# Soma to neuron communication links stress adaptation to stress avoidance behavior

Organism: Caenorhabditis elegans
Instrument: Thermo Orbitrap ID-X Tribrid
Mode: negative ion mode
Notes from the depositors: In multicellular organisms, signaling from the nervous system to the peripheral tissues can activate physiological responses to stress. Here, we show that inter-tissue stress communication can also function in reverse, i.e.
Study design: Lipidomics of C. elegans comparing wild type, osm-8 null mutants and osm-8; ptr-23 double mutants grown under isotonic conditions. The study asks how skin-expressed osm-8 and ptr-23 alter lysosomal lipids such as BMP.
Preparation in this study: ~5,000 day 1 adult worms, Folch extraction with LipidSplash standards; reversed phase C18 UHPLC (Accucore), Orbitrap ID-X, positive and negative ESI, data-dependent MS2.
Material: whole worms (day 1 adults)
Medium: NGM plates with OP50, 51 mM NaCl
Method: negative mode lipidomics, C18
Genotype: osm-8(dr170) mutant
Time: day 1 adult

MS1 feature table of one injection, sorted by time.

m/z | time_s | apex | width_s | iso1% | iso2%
269.1394 | 51 | 1.6e5 | 46 | - | -
251.1287 | 51 | 1.3e5 | 21 | - | -
261.1130 | 51 | 1.3e5 | 22 | - | -
608.3661 | 51 | 8.6e4 | 6 | - | -
323.1498 | 51 | 8.1e4 | 22 | - | -
340.2125 | 51 | 8.1e4 | 11 | - | -
302.0224 | 51 | 7.1e4 | 8 | - | -
355.2487 | 51 | 6.8e4 | 18 | - | -
361.1797 | 51 | 6.4e4 | 9 | - | -
397.1401 | 51 | 6.0e4 | 14 | - | -
278.1478 | 51 | 5.5e4 | 11 | - | -
305.1967 | 51 | 5.4e4 | 18 | - | -
379.2121 | 51 | 4.8e4 | 15 | - | -
381.0293 | 51 | 4.3e4 | 12 | - | -
269.1757 | 52 | 2.3e5 | 30 | - | -
283.1550 | 52 | 2.0e5 | 40 | - | -
385.2591 | 52 | 1.3e5 | 29 | - | -
329.1968 | 52 | 1.2e5 | 33 | - | -
280.1189 | 52 | 7.5e4 | 5 | - | -
339.1809 | 52 | 7.4e4 | 42 | - | -
400.2125 | 52 | 6.1e4 | 14 | - | -
337.2017 | 52 | 5.5e4 | 14 | - | -
285.0287 | 54 | 1.7e5 | 11 | - | -
276.1967 | 54 | 8.9e4 | 8 | - | -
323.1862 | 54 | 8.4e4 | 27 | - | -
375.2389 | 54 | 7.7e4 | 32 | - | -
347.0571 | 55 | 2.5e5 | 8 | - | -
826.5424 | 55 | 2.0e5 | 11 | 42 | -
374.0760 | 55 | 2.0e5 | 8 | - | -
267.1600 | 55 | 1.6e5 | 20 | - | -
325.1656 | 55 | 1.3e5 | 42 | - | -
281.1757 | 55 | 1.2e5 | 30 | - | -
349.0542 | 55 | 1.1e5 | 6 | - | -
457.1384 | 55 | 9.4e4 | 9 | - | -
506.2517 | 55 | 8.2e4 | 12 | - | -
425.0733 | 55 | 7.8e4 | 6 | - | -
381.1914 | 55 | 4.6e4 | 22 | - | -
284.1947 | 55 | 4.4e4 | 12 | - | -
250.1562 | 57 | 1.2e5 | 6 | - | -
371.1017 | 57 | 9.6e4 | 8 | - | -
279.1600 | 57 | 7.4e4 | 21 | - | -
397.2591 | 57 | 6.2e4 | 18 | - | -
284.9740 | 58 | 1.1e5 | 9 | - | -
412.9801 | 58 | 8.6e4 | 8 | - | -
474.2859 | 58 | 8.2e4 | 34 | - | -
301.0055 | 58 | 7.0e4 | 14 | - | -
347.1860 | 58 | 5.8e4 | 23 | - | -
866.5372 | 58 | 5.7e4 | 8 | - | -
301.0927 | 58 | 5.4e4 | 9 | - | -
381.2278 | 58 | 4.3e4 | 21 | - | -
523.0611 | 58 | 4.2e4 | 6 | - | -
505.2288 | 58 | 4.0e4 | 11 | - | -
465.2344 | 60 | 2.6e5 | 15 | - | -
297.0470 | 60 | 1.7e5 | 8 | - | -
439.9989 | 60 | 1.4e5 | 9 | - | -
359.2435 | 60 | 8.6e4 | 21 | - | -
353.2330 | 60 | 7.3e4 | 24 | - | -
440.9966 | 60 | 6.4e4 | 11 | - | -
455.0484 | 60 | 5.7e4 | 6 | - | -
307.1550 | 60 | 5.0e4 | 23 | - | -
358.1949 | 60 | 4.3e4 | 15 | - | -
314.2123 | 61 | 8.2e4 | 6 | - | -
285.1165 | 61 | 7.9e4 | 14 | - | -
441.2854 | 61 | 5.8e4 | 26 | - | -
263.0647 | 63 | 6.7e4 | 12 | - | -
391.0189 | 63 | 6.6e4 | 20 | - | -
273.1706 | 64 | 1.2e5 | 27 | - | -
543.2230 | 64 | 1.0e5 | 14 | - | -
349.2015 | 64 | 9.7e4 | 26 | - | -
367.2121 | 64 | 9.7e4 | 20 | - | -
295.1551 | 64 | 9.4e4 | 40 | - | -
272.1219 | 64 | 9.2e4 | 17 | - | -
273.1495 | 64 | 9.2e4 | 14 | - | -
501.2337 | 64 | 8.7e4 | 18 | - | -
397.2226 | 64 | 7.7e4 | 27 | - | -
459.2961 | 64 | 7.5e4 | 23 | - | -
365.1964 | 64 | 7.4e4 | 21 | - | -
545.2607 | 64 | 7.3e4 | 12 | - | -
435.1870 | 64 | 7.1e4 | 18 | - | -
475.2903 | 64 | 6.8e4 | 23 | - | -
433.2441 | 66 | 2.0e5 | 14 | - | -
299.1862 | 66 | 1.9e5 | 33 | - | -
297.1065 | 66 | 1.9e5 | 9 | - | -
427.0553 | 66 | 1.8e5 | 18 | - | -
317.1967 | 66 | 1.5e5 | 26 | - | -
351.2173 | 66 | 1.4e5 | 17 | - | -
376.1876 | 66 | 1.4e5 | 9 | - | -
511.9889 | 66 | 1.3e5 | 15 | - | -
371.2799 | 66 | 1.3e5 | 17 | - | -
297.2070 | 66 | 1.2e5 | 34 | - | -
291.1448 | 66 | 1.2e5 | 18 | - | -
290.1397 | 66 | 1.2e5 | 6 | - | -
521.2603 | 66 | 1.2e5 | 20 | - | -
375.0733 | 66 | 1.0e5 | 6 | - | -
369.2279 | 66 | 9.5e4 | 27 | - | -
537.2550 | 66 | 9.4e4 | 17 | - | -
413.3266 | 66 | 9.2e4 | 17 | - | -
391.1606 | 66 | 8.6e4 | 81 | - | -
339.2172 | 66 | 8.0e4 | 24 | - | -
266.1469 | 66 | 7.9e4 | 9 | - | -
420.2500 | 66 | 7.8e4 | 11 | - | -
291.1600 | 66 | 7.5e4 | 21 | - | -
503.2132 | 66 | 7.3e4 | 26 | - | -
494.2234 | 66 | 7.2e4 | 41 | - | -
316.9787 | 66 | 6.8e4 | 47 | - | -
436.1822 | 66 | 5.6e4 | 35 | - | -
274.1012 | 66 | 5.6e4 | 37 | - | -
416.0215 | 68 | 2.6e5 | 11 | - | -
328.1665 | 68 | 2.0e5 | 9 | - | -
477.2333 | 68 | 1.8e5 | 11 | - | -
508.2672 | 68 | 1.6e5 | 9 | - | -
383.2800 | 68 | 1.6e5 | 20 | - | -
399.2384 | 68 | 1.3e5 | 18 | - | -
325.2019 | 68 | 1.2e5 | 30 | - | -
547.2760 | 68 | 1.2e5 | 15 | - | -
492.9780 | 68 | 1.1e5 | 14 | - | -
315.1084 | 68 | 1.1e5 | 15 | - | -
355.2123 | 68 | 1.0e5 | 35 | - | -
295.1913 | 68 | 1.0e5 | 29 | - | -
251.1651 | 68 | 9.9e4 | 24 | - | -
333.2070 | 68 | 8.4e4 | 17 | - | -
353.1966 | 68 | 8.3e4 | 30 | - | -
452.1755 | 68 | 8.1e4 | 24 | - | -
347.1503 | 68 | 8.0e4 | 8 | - | -
403.1606 | 68 | 7.5e4 | 24 | - | -
408.1506 | 68 | 6.6e4 | 21 | - | -
567.3021 | 68 | 5.3e4 | 14 | - | -
371.1713 | 69 | 2.5e5 | 17 | - | -
359.2071 | 69 | 1.7e5 | 15 | - | -
250.1527 | 69 | 1.7e5 | 8 | - | -
419.1920 | 69 | 1.6e5 | 21 | - | -
305.1243 | 69 | 1.3e5 | 12 | - | -
505.2651 | 69 | 1.3e5 | 18 | - | -
277.1291 | 69 | 1.3e5 | 17 | - | -
453.2341 | 69 | 1.2e5 | 18 | - | -
487.2180 | 69 | 1.2e5 | 11 | - | -
385.0992 | 69 | 1.1e5 | 9 | - | -
385.2955 | 69 | 1.1e5 | 20 | - | -
385.2228 | 69 | 1.1e5 | 38 | - | -
463.2548 | 69 | 1.1e5 | 14 | - | -
377.2177 | 69 | 1.1e5 | 27 | - | -
507.2439 | 69 | 1.0e5 | 14 | - | -
533.2599 | 69 | 1.0e5 | 26 | - | -
383.2071 | 69 | 9.5e4 | 26 | - | -
387.2747 | 69 | 9.1e4 | 23 | - | -
409.2076 | 69 | 9.1e4 | 12 | - | -
271.2277 | 69 | 8.9e4 | 14 | - | -
393.2127 | 69 | 8.7e4 | 24 | - | -
418.2160 | 69 | 8.7e4 | 18 | - | -
307.1913 | 69 | 8.2e4 | 24 | - | -
485.2387 | 69 | 8.2e4 | 20 | - | -
495.2448 | 69 | 7.7e4 | 12 | - | -
471.2960 | 69 | 7.5e4 | 24 | - | -
551.2709 | 69 | 7.0e4 | 23 | - | -
483.3322 | 69 | 6.9e4 | 23 | - | -
545.2963 | 69 | 6.9e4 | 14 | - | -
432.2316 | 69 | 6.6e4 | 12 | - | -
531.3172 | 69 | 6.1e4 | 17 | - | -
577.3228 | 69 | 5.8e4 | 14 | - | -
421.2442 | 69 | 5.7e4 | 18 | - | -
525.3794 | 69 | 5.6e4 | 14 | - | -
473.2464 | 71 | 2.3e5 | 11 | - | -
347.2071 | 71 | 2.1e5 | 11 | - | -
449.2024 | 71 | 2.1e5 | 14 | - | -
395.1918 | 71 | 2.0e5 | 12 | - | -
419.2283 | 71 | 1.9e5 | 20 | - | -
417.1760 | 71 | 1.9e5 | 9 | - | -
321.1706 | 71 | 1.8e5 | 15 | - | -
299.0060 | 71 | 1.6e5 | 52 | - | -
510.2832 | 71 | 1.5e5 | 9 | - | -
481.2284 | 71 | 1.5e5 | 17 | - | -
493.2651 | 71 | 1.4e5 | 18 | - | -
443.2282 | 71 | 1.4e5 | 11 | - | -
341.1966 | 71 | 1.3e5 | 35 | - | -
339.2538 | 71 | 1.3e5 | 18 | - | -
535.3123 | 71 | 1.2e5 | 12 | - | -
429.1916 | 71 | 1.2e5 | 15 | - | -
413.2904 | 71 | 1.2e5 | 21 | - | -
539.2710 | 71 | 1.2e5 | 17 | - | -
471.2596 | 71 | 1.2e5 | 14 | - | -
323.2225 | 71 | 1.1e5 | 15 | - | -
289.2020 | 71 | 1.1e5 | 12 | - | -
355.2850 | 71 | 1.1e5 | 15 | - | -
413.2541 | 71 | 1.1e5 | 15 | - | -
566.9973 | 71 | 1.0e5 | 18 | - | -
523.2756 | 71 | 1.0e5 | 18 | - | -
447.2598 | 71 | 9.7e4 | 20 | - | -
346.1584 | 71 | 9.5e4 | 20 | - | -
299.2226 | 71 | 9.2e4 | 23 | - | -
369.1552 | 71 | 9.1e4 | 27 | - | -
527.2710 | 71 | 9.1e4 | 14 | - | -
509.2599 | 71 | 8.8e4 | 12 | - | -
455.2285 | 71 | 7.9e4 | 24 | - | -
445.2800 | 71 | 7.9e4 | 17 | - | -
374.1900 | 71 | 7.8e4 | 23 | - | -
256.1997 | 71 | 7.4e4 | 29 | - | -
521.2966 | 71 | 7.3e4 | 14 | - | -
349.1865 | 71 | 7.1e4 | 30 | - | -
605.3175 | 71 | 7.1e4 | 17 | - | -
479.2128 | 71 | 6.6e4 | 17 | - | -
469.3171 | 71 | 6.2e4 | 32 | - | -
532.2250 | 71 | 6.0e4 | 23 | - | -
285.2070 | 72 | 2.7e5 | 26 | - | -
361.1502 | 72 | 2.7e5 | 6 | - | -
403.1968 | 72 | 2.4e5 | 27 | - | -
283.1914 | 72 | 2.4e5 | 32 | - | -
293.0867 | 72 | 2.2e5 | 9 | - | -
492.2728 | 72 | 2.2e5 | 9 | 30 | -
379.1970 | 72 | 2.1e5 | 15 | - | -
291.0909 | 72 | 2.1e5 | 11 | - | -
271.1549 | 72 | 2.0e5 | 14 | - | -
451.0223 | 72 | 1.9e5 | 15 | - | -
335.2226 | 72 | 1.9e5 | 12 | - | -
493.2285 | 72 | 1.9e5 | 12 | - | -
363.2021 | 72 | 1.9e5 | 23 | - | -
459.2234 | 72 | 1.8e5 | 15 | - | -
327.2175 | 72 | 1.8e5 | 20 | - | -
307.1400 | 72 | 1.7e5 | 9 | - | -
317.9766 | 72 | 1.7e5 | 26 | - | -
301.2018 | 72 | 1.6e5 | 34 | - | -
311.1863 | 72 | 1.5e5 | 18 | - | -
313.2019 | 72 | 1.5e5 | 27 | - | -
329.2332 | 72 | 1.5e5 | 23 | - | -
555.2654 | 72 | 1.4e5 | 15 | - | -
399.2747 | 72 | 1.4e5 | 18 | - | -
355.1758 | 72 | 1.3e5 | 33 | - | -
413.1814 | 72 | 1.3e5 | 17 | - | -
533.2960 | 72 | 1.3e5 | 8 | - | -
289.1656 | 72 | 1.3e5 | 9 | - | -
400.2128 | 72 | 1.3e5 | 6 | - | -
401.2905 | 72 | 1.3e5 | 14 | - | -
319.1397 | 72 | 1.3e5 | 23 | - | -
349.1499 | 72 | 1.3e5 | 12 | - | -
449.2387 | 72 | 1.3e5 | 12 | - | -
469.2285 | 72 | 1.3e5 | 17 | - | -
319.1760 | 72 | 1.2e5 | 32 | - | -
373.2228 | 72 | 1.2e5 | 32 | - | -
417.2488 | 72 | 1.2e5 | 14 | - | -
476.1920 | 72 | 1.2e5 | 15 | - | -
335.1710 | 72 | 1.2e5 | 23 | - | -
355.1395 | 72 | 1.2e5 | 24 | - | -
333.2280 | 72 | 1.1e5 | 6 | - | -
479.2499 | 72 | 1.1e5 | 11 | - | -
425.3270 | 72 | 1.1e5 | 17 | - | -
383.2435 | 72 | 1.1e5 | 29 | - | -
435.2599 | 72 | 1.1e5 | 14 | - | -
501.2122 | 72 | 1.0e5 | 12 | - | -
277.1808 | 72 | 1.0e5 | 23 | - | -
427.1970 | 72 | 1.0e5 | 20 | - | -
315.2175 | 72 | 1.0e5 | 23 | - | -
531.2810 | 72 | 9.9e4 | 14 | - | -
318.1476 | 72 | 9.8e4 | 11 | - | -
391.2336 | 72 | 9.7e4 | 15 | - | -
311.2591 | 72 | 9.7e4 | 21 | - | -
315.2539 | 72 | 9.6e4 | 9 | - | -
443.2650 | 72 | 9.4e4 | 26 | - | -
456.2026 | 72 | 9.1e4 | 8 | - | -
669.4373 | 72 | 9.0e4 | 9 | - | -
451.2182 | 72 | 8.9e4 | 24 | - | -
427.3061 | 72 | 8.4e4 | 23 | - | -
387.2384 | 72 | 8.4e4 | 27 | - | -
559.2758 | 72 | 8.3e4 | 20 | - | -
371.2436 | 72 | 8.3e4 | 35 | - | -
425.2906 | 72 | 8.1e4 | 24 | - | -
507.2809 | 72 | 8.0e4 | 9 | - | -
381.0088 | 72 | 7.9e4 | 20 | - | -
457.3168 | 72 | 7.8e4 | 8 | - | -
261.1706 | 72 | 7.6e4 | 15 | - | -
443.1922 | 72 | 7.5e4 | 24 | - | -
305.0230 | 72 | 7.3e4 | 23 | - | -
340.2934 | 72 | 7.2e4 | 8 | - | -
477.1970 | 72 | 7.0e4 | 21 | - | -
485.2756 | 72 | 7.0e4 | 12 | - | -
431.2648 | 72 | 6.0e4 | 15 | - | -
435.2231 | 74 | 2.3e5 | 15 | - | -
331.1761 | 74 | 2.1e5 | 27 | - | -
313.2383 | 74 | 2.1e5 | 18 | - | -
489.2701 | 74 | 1.9e5 | 17 | - | -
427.2335 | 74 | 1.9e5 | 11 | - | -
327.1812 | 74 | 1.9e5 | 29 | - | -
309.2069 | 74 | 1.8e5 | 24 | - | -
287.1499 | 74 | 1.8e5 | 33 | - | -
431.1836 | 74 | 1.8e5 | 6 | - | -
536.2360 | 74 | 1.7e5 | 8 | - | -
510.9889 | 74 | 1.7e5 | 18 | - | -
325.1478 | 74 | 1.7e5 | 11 | - | -
343.2122 | 74 | 1.7e5 | 26 | - | -
309.1015 | 74 | 1.7e5 | 9 | - | -
369.3006 | 74 | 1.6e5 | 15 | - | -
517.2648 | 74 | 1.5e5 | 15 | - | -
297.1706 | 74 | 1.4e5 | 38 | - | -
253.1807 | 74 | 1.3e5 | 15 | - | -
431.0683 | 74 | 1.2e5 | 5 | - | -
491.2861 | 74 | 1.1e5 | 15 | - | -
337.2379 | 74 | 1.1e5 | 9 | - | -
353.2694 | 74 | 1.1e5 | 8 | - | -
551.3072 | 74 | 1.1e5 | 17 | - | -
457.2806 | 74 | 9.4e4 | 20 | - | -
415.2695 | 74 | 9.0e4 | 26 | - | -
457.2069 | 74 | 8.5e4 | 20 | - | -
411.2384 | 74 | 8.4e4 | 24 | - | -
547.3125 | 74 | 7.7e4 | 21 | - | -
332.1430 | 74 | 7.2e4 | 20 | - | -
573.2918 | 74 | 7.1e4 | 14 | - | -
375.0240 | 74 | 6.8e4 | 14 | - | -
498.2187 | 74 | 6.6e4 | 18 | - | -
403.2698 | 74 | 6.4e4 | 33 | - | -
357.0135 | 75 | 8.3e4 | 24 | - | -
258.1062 | 75 | 7.0e4 | 15 | - | -
499.1710 | 77 | 6.3e4 | 6 | - | -
514.0176 | 78 | 8.8e4 | 12 | - | -
531.1572 | 78 | 6.2e4 | 12 | - | -
448.0949 | 80 | 2.3e5 | 15 | - | -
279.1089 | 80 | 1.2e5 | 11 | - | -
421.0758 | 80 | 9.6e4 | 26 | - | -
313.0972 | 80 | 7.3e4 | 9 | - | -
423.0730 | 80 | 4.6e4 | 11 | - | -
450.0917 | 80 | 3.8e4 | 11 | - | -
413.1965 | 81 | 2.6e5 | 15 | 28 | -
447.0634 | 81 | 2.0e5 | 21 | 33 | -
499.0920 | 81 | 1.0e5 | 14 | - | -
545.0822 | 81 | 3.7e4 | 12 | - | -
267.1964 | 83 | 1.3e5 | 18 | - | -
347.1506 | 83 | 8.5e4 | 8 | - | -
419.0140 | 83 | 7.0e4 | 12 | - | -
350.1251 | 83 | 6.6e4 | 6 | - | -
311.1135 | 83 | 3.9e4 | 26 | - | -
487.2334 | 84 | 4.8e4 | 14 | - | -
280.2362 | 84 | 4.6e4 | 47 | - | -
466.1925 | 84 | 4.3e4 | 46 | - | -
254.2205 | 84 | 4.0e4 | 91 | - | -
360.0460 | 87 | 2.0e5 | 12 | - | -
301.0231 | 87 | 1.2e5 | 12 | - | -
300.0254 | 89 | 1.5e5 | 12 | - | -
361.0442 | 89 | 1.4e5 | 12 | - | -
547.0769 | 89 | 1.1e5 | 14 | - | -
468.2467 | 89 | 5.9e4 | 14 | - | -
314.0774 | 89 | 5.8e4 | 15 | - | -
345.0316 | 89 | 5.1e4 | 9 | - | -
315.0754 | 90 | 4.6e4 | 11 | - | -
494.2884 | 92 | 7.1e4 | 8 | - | -
574.3148 | 92 | 5.5e4 | 11 | - | -
467.2432 | 93 | 1.8e5 | 15 | - | -
450.2623 | 93 | 6.1e4 | 8 | - | -
439.1645 | 95 | 6.9e4 | 12 | - | -
525.2012 | 95 | 6.5e4 | 11 | - | -
470.1876 | 95 | 4.9e4 | 84 | - | -
417.1167 | 95 | 4.6e4 | 11 | - | -
442.1387 | 96 | 1.8e5 | 12 | - | -
315.1965 | 96 | 1.5e5 | 15 | 26 | -
379.1432 | 96 | 1.4e5 | 14 | - | -
297.0471 | 96 | 1.3e5 | 15 | - | -
415.1197 | 96 | 1.1e5 | 12 | - | -
493.1361 | 96 | 6.0e4 | 14 | - | -
257.1757 | 98 | 1.7e5 | 15 | - | -
354.0905 | 100 | 8.7e4 | 11 | - | -
326.2336 | 100 | 5.5e4 | 14 | - | -
359.2435 | 100 | 4.6e4 | 32 | - | -
754.3930 | 101 | 7.2e4 | 18 | 46 | -
350.2333 | 101 | 5.7e4 | 9 | - | -
294.0693 | 101 | 4.2e4 | 9 | - | -
311.1685 | 103 | 4.9e4 | 12 | - | -
508.0618 | 104 | 7.7e4 | 20 | - | -
453.1564 | 104 | 6.4e4 | 11 | - | -
575.1082 | 104 | 5.2e4 | 9 | - | -
446.0657 | 104 | 4.1e4 | 15 | - | -
507.0304 | 106 | 2.4e5 | 21 | 45 | 27
313.1808 | 106 | 5.0e4 | 9 | - | -
315.2539 | 107 | 8.6e4 | 27 | - | -
522.1137 | 107 | 6.4e4 | 11 | - | -
301.2172 | 107 | 5.0e4 | 93 | - | -
296.2230 | 107 | 5.0e4 | 14 | - | -
283.0794 | 109 | 6.0e4 | 15 | - | -
559.3486 | 109 | 3.7e4 | 21 | - | -
538.3147 | 110 | 7.4e4 | 8 | - | -
580.2653 | 110 | 5.5e4 | 15 | - | -
441.2854 | 110 | 4.4e4 | 43 | - | -
603.3029 | 110 | 4.0e4 | 23 | - | -
575.2708 | 110 | 3.9e4 | 75 | - | -
302.2336 | 112 | 1.5e5 | 11 | - | -
475.1144 | 112 | 1.0e5 | 9 | - | -
682.3335 | 112 | 6.8e4 | 14 | - | -
324.1163 | 113 | 1.0e5 | 14 | - | -
698.3671 | 113 | 7.5e4 | 21 | - | -
359.0935 | 113 | 4.4e4 | 11 | - | -
421.2262 | 115 | 1.3e5 | 8 | - | -
293.1752 | 115 | 6.1e4 | 18 | - | -
365.1094 | 116 | 6.9e4 | 14 | - | -
383.2225 | 116 | 5.4e4 | 8 | - | -
455.2648 | 116 | 4.4e4 | 40 | - | -
353.1602 | 116 | 3.7e4 | 55 | - | -
576.3305 | 118 | 2.1e5 | 12 | 33 | -
276.1604 | 118 | 1.1e5 | 9 | - | -
296.2311 | 118 | 4.2e4 | 11 | - | -
474.2622 | 119 | 1.8e5 | 14 | 22 | -
462.2622 | 119 | 7.9e4 | 9 | - | -
526.3148 | 119 | 6.1e4 | 9 | - | -
293.2121 | 121 | 2.0e5 | 18 | 20 | -
501.0991 | 121 | 1.2e5 | 14 | - | -
415.3062 | 121 | 3.7e4 | 40 | - | -
